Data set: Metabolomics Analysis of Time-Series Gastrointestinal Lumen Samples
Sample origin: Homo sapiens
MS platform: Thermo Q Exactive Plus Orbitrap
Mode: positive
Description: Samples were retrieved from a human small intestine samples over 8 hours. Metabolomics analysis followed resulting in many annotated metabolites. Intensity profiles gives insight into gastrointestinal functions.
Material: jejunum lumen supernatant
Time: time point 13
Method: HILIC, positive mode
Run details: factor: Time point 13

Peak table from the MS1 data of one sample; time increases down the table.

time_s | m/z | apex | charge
48 | 214.1459 | 5.9e5 | -
50 | 214.0299 | 5.2e5 | -
50 | 144.9824 | 1.1e6 | -
50 | 88.1122 | 9.0e5 | -
50 | 214.1500 | 4.4e5 | -
51 | 61.0399 | 5.7e5 | -
51 | 77.0387 | 1.7e6 | -
52 | 102.1279 | 1.4e6 | -
52 | 74.0965 | 2.4e6 | -
52 | 491.2930 | 8.7e5 | 1
52 | 214.1481 | 6.0e5 | -
52 | 124.0871 | 3.8e5 | -
53 | 61.0400 | 5.8e5 | -
53 | 214.0744 | 4.7e5 | -
54 | 275.0227 | 3.9e5 | -
54 | 77.0387 | 1.5e6 | -
54 | 102.1279 | 1.3e6 | 1
54 | 214.0296 | 3.9e5 | -
55 | 60.0447 | 8.3e5 | -
55 | 259.0278 | 4.6e5 | -
56 | 74.0966 | 2.3e6 | -
56 | 684.2044 | 1.2e6 | 1
56 | 88.1122 | 7.9e5 | -
56 | 758.2232 | 5.8e5 | 1
56 | 610.1853 | 2.6e6 | 1
57 | 447.3477 | 1.6e6 | 1
57 | 518.3697 | 9.2e5 | 1
57 | 492.4056 | 6.5e5 | 1
57 | 245.0122 | 5.4e5 | -
57 | 152.0709 | 4.9e5 | -
57 | 371.3163 | 4.3e5 | -
58 | 123.1002 | 6.1e5 | -
58 | 546.4012 | 5.2e5 | 1
58 | 391.2851 | 5.1e5 | 1
58 | 88.1123 | 8.4e5 | -
58 | 403.2336 | 5.1e5 | -
59 | 88.0759 | 2.8e6 | -
59 | 308.2074 | 5.5e5 | -
59 | 283.2639 | 5.3e5 | -
59 | 229.0866 | 4.7e5 | -
59 | 336.2388 | 4.4e5 | -
59 | 279.1598 | 1.3e6 | 1
59 | 269.2482 | 1.1e6 | 1
59 | 149.0237 | 1.1e6 | 1
59 | 255.2323 | 8.8e5 | 1
59 | 241.2166 | 7.7e5 | -
59 | 286.2747 | 6.8e5 | -
59 | 324.2176 | 6.8e5 | -
59 | 314.3059 | 5.0e5 | 1
59 | 300.2905 | 4.1e5 | -
60 | 219.1959 | 1.6e6 | 1
60 | 227.2010 | 1.5e6 | 1
60 | 236.2225 | 1.3e6 | -
60 | 334.0599 | 6.4e5 | -
60 | 272.2590 | 5.3e5 | -
60 | 244.2278 | 4.7e5 | -
60 | 267.1726 | 2.4e6 | -
60 | 88.1122 | 8.2e5 | -
60 | 213.1855 | 6.9e5 | -
60 | 98.9844 | 5.6e5 | -
60 | 127.0392 | 5.1e5 | -
60 | 293.2482 | 4.9e5 | -
60 | 312.2304 | 4.5e5 | -
60 | 115.0756 | 4.3e5 | -
61 | 292.1760 | 1.6e6 | 1
61 | 304.1761 | 1.6e6 | -
61 | 307.2274 | 1.2e6 | 1
61 | 352.2854 | 9.9e5 | 1
61 | 291.2325 | 9.5e5 | 1
61 | 265.2169 | 9.1e5 | -
61 | 324.2539 | 8.3e5 | 1
61 | 113.0599 | 6.5e5 | -
61 | 320.2074 | 5.2e5 | -
61 | 289.2167 | 5.1e5 | 1
61 | 237.1855 | 4.5e5 | -
61 | 215.1278 | 4.0e5 | -
61 | 205.0864 | 2.1e6 | 1
61 | 340.2490 | 1.9e6 | 1
61 | 253.1805 | 4.1e5 | -
61 | 214.1503 | 3.9e5 | -
62 | 285.0434 | 1.7e6 | -
62 | 380.1169 | 1.4e6 | 1
62 | 306.3009 | 1.1e6 | -
62 | 289.2742 | 7.4e5 | -
62 | 277.1289 | 7.4e5 | -
62 | 278.1604 | 5.9e5 | -
62 | 275.2587 | 5.0e5 | -
62 | 300.1599 | 4.5e5 | -
62 | 326.2696 | 4.3e5 | -
62 | 230.1756 | 4.3e5 | -
62 | 123.1170 | 4.2e5 | -
62 | 234.1340 | 4.2e5 | -
62 | 322.1867 | 4.1e5 | -
62 | 675.6773 | 9.8e5 | -
62 | 233.0119 | 9.4e5 | -
62 | 313.1188 | 7.4e5 | -
62 | 248.1497 | 6.3e5 | -
62 | 191.1434 | 5.6e5 | -
62 | 153.0549 | 4.5e5 | -
62 | 261.2430 | 4.5e5 | -
